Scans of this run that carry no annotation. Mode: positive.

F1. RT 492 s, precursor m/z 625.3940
m/z;RelativeIntensity
393.9716;0.02
455.9883;0.03
475.9950;0.02
477.9883;0.05
540.0063;0.12
541.0082;0.02
558.0170;0.03
622.0283;1.00
623.0308;0.26
625.3911;0.03

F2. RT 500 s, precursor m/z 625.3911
m/z;RelativeIntensity
393.9704;0.03
413.9772;0.02
475.9920;0.03
477.9895;0.04
540.0064;0.12
541.0114;0.02
558.0163;0.03
622.0282;1.00
623.0306;0.26
625.3901;0.03

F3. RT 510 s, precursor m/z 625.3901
m/z;RelativeIntensity
393.9711;0.03
455.9885;0.03
475.9934;0.03
477.9896;0.05
540.0070;0.13
541.0085;0.03
558.0186;0.05
622.0286;1.00
623.0322;0.27
625.3904;0.03

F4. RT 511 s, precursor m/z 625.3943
m/z;RelativeIntensity
331.9574;0.02
393.9708;0.03
475.9948;0.03
477.9899;0.05
540.0062;0.13
541.0110;0.03
558.0195;0.04
622.0287;1.00
623.0334;0.28
625.3950;0.04

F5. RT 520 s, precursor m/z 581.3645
m/z;RelativeIntensity
161.1312;0.19
175.1483;0.11
195.1382;0.09
207.1364;0.07
257.2287;0.08
275.1992;0.16
321.2603;0.09
357.2788;0.96
358.2831;0.24
581.3654;1.00

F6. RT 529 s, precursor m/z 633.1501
m/z;RelativeIntensity
223.0676;0.02
224.0661;0.03
225.0607;0.03
268.9988;0.02
299.0599;0.02
355.0708;0.07
356.0705;0.03
357.0691;0.09
358.0738;0.02
633.1508;1.00

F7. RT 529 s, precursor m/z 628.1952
m/z;RelativeIntensity
223.0644;0.47
225.0438;0.20
267.0013;0.34
281.0518;0.33
285.0085;0.23
299.0636;0.23
341.0184;0.22
355.0693;1.00
356.0712;0.40
625.3945;0.61

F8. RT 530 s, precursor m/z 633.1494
m/z;RelativeIntensity
223.0627;0.07
281.0511;0.03
283.0501;0.03
299.0565;0.03
301.0609;0.03
355.0737;0.06
356.0718;0.06
357.0682;0.12
373.0993;0.04
633.1513;1.00

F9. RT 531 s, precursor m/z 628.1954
m/z;RelativeIntensity
223.0643;0.50
266.9987;0.27
281.0510;0.28
285.0094;0.17
341.0204;0.29
355.0708;0.86
356.0716;0.45
357.0703;0.20
625.3919;1.00
626.3968;0.48

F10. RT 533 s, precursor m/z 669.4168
m/z;RelativeIntensity
121.0120;0.05
524.5014;0.04
525.5178;0.08
526.5233;0.06
667.3828;0.13
669.4213;1.00

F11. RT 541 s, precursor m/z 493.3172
m/z;RelativeIntensity
184.8893;0.07
493.3142;1.00

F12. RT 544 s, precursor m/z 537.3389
m/z;RelativeIntensity
242.8508;0.04
256.2595;0.04
281.2930;0.05
282.2802;0.14
299.3053;0.07
495.2968;0.04
537.3408;1.00

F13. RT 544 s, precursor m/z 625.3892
m/z;RelativeIntensity
393.9729;0.03
455.9881;0.03
475.9943;0.03
477.9892;0.05
540.0063;0.14
541.0101;0.03
558.0153;0.05
622.0289;1.00
623.0317;0.28
625.3928;0.04

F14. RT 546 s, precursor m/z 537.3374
m/z;RelativeIntensity
184.8912;0.08
242.8516;0.05
282.2791;0.22
283.2852;0.04
425.2208;0.04
537.3400;1.00

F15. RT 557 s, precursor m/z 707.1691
m/z;RelativeIntensity
184.8923;0.04
223.0623;0.03
355.0665;0.04
356.0718;0.05
357.0683;0.07
358.0670;0.02
401.3013;0.05
427.3155;0.06
431.0840;0.03
707.1691;1.00

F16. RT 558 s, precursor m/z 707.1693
m/z;RelativeIntensity
281.0501;0.02
282.0476;0.02
286.0103;0.02
341.0321;0.02
355.0730;0.03
356.0743;0.05
357.0735;0.04
372.1028;0.02
427.3168;0.03
707.1691;1.00

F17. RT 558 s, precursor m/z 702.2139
m/z;RelativeIntensity
223.0652;0.25
266.9954;0.18
281.0524;0.22
297.0807;0.17
299.0658;0.21
341.0208;0.30
355.0711;1.00
356.0732;0.22
359.0294;0.22
429.0912;0.31

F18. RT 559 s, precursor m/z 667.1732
m/z;RelativeIntensity
147.0685;1.00
221.0856;0.62
266.9967;0.44
324.9789;0.31
341.0250;0.49
343.0146;0.52
355.0713;0.45
359.0270;0.81
429.0889;0.45
665.6085;0.31

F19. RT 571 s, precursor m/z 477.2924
m/z;RelativeIntensity
147.1159;0.07
184.8910;0.15
253.0434;1.00
254.0469;0.12
271.0526;0.06
307.1114;0.08
309.1044;0.68
365.1684;0.42
366.1690;0.05
477.2950;0.07

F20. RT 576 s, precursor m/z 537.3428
m/z;RelativeIntensity
142.0253;0.02
184.8865;0.05
256.2686;0.02
281.2940;0.04
282.2816;0.16
283.2860;0.05
299.3044;0.04
499.2768;0.08
500.2852;0.02
537.3403;1.00

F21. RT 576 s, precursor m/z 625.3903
m/z;RelativeIntensity
393.9732;0.02
413.9788;0.02
475.9926;0.03
477.9901;0.05
540.0069;0.12
541.0140;0.02
558.0173;0.04
622.0293;1.00
623.0322;0.25
625.3925;0.09

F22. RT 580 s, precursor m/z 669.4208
m/z;RelativeIntensity
90.9778;0.03
284.8198;0.05
341.0241;0.03
526.4214;0.03
641.4512;0.04
666.4656;0.04
669.4180;1.00

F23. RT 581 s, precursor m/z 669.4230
m/z;RelativeIntensity
242.8467;0.03
669.4188;1.00

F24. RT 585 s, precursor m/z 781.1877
m/z;RelativeIntensity
281.0516;0.03
355.0688;0.07
356.0700;0.07
357.0679;0.11
358.0714;0.03
360.0366;0.03
371.1038;0.04
429.3291;0.05
430.0870;0.03
781.1874;1.00

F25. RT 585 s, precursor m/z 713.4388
m/z;RelativeIntensity
184.8893;0.03
427.3213;0.05
429.3332;0.31
430.3315;0.06
577.5126;0.03
696.5984;0.04
697.6000;0.05
713.4462;1.00

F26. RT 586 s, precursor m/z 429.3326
m/z;RelativeIntensity
137.1025;0.02
149.0952;0.04
163.1119;0.02
165.0905;0.16
177.0913;0.03
191.1088;0.03
205.1208;0.04
413.3362;0.02
427.2985;0.04
429.3318;1.00

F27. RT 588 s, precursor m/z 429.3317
m/z;RelativeIntensity
80.9468;0.04
165.0906;0.07
167.0724;0.04
191.1068;0.05
427.3014;0.15
429.3322;1.00

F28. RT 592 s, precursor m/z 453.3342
m/z;RelativeIntensity
80.9465;0.05
184.8890;0.13
187.0375;1.00
270.3156;0.06
450.2939;0.34
451.2999;0.08
453.3324;0.10

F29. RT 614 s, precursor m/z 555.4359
m/z;RelativeIntensity
95.0833;0.03
184.8878;0.07
223.0667;0.03
244.8465;0.03
264.2711;0.09
553.2915;0.04
555.4359;1.00

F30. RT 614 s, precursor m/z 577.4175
m/z;RelativeIntensity
239.0833;0.05
575.3836;0.05
577.4170;1.00

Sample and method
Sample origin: Homo sapiens
Instrument: maXis
Preparation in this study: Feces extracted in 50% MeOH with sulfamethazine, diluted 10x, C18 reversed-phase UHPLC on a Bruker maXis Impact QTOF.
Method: C18 RP-UHPLC, Bruker maXis Impact
Treatment: with buffer
Material: feces
Extract: 50% methanol
Clinical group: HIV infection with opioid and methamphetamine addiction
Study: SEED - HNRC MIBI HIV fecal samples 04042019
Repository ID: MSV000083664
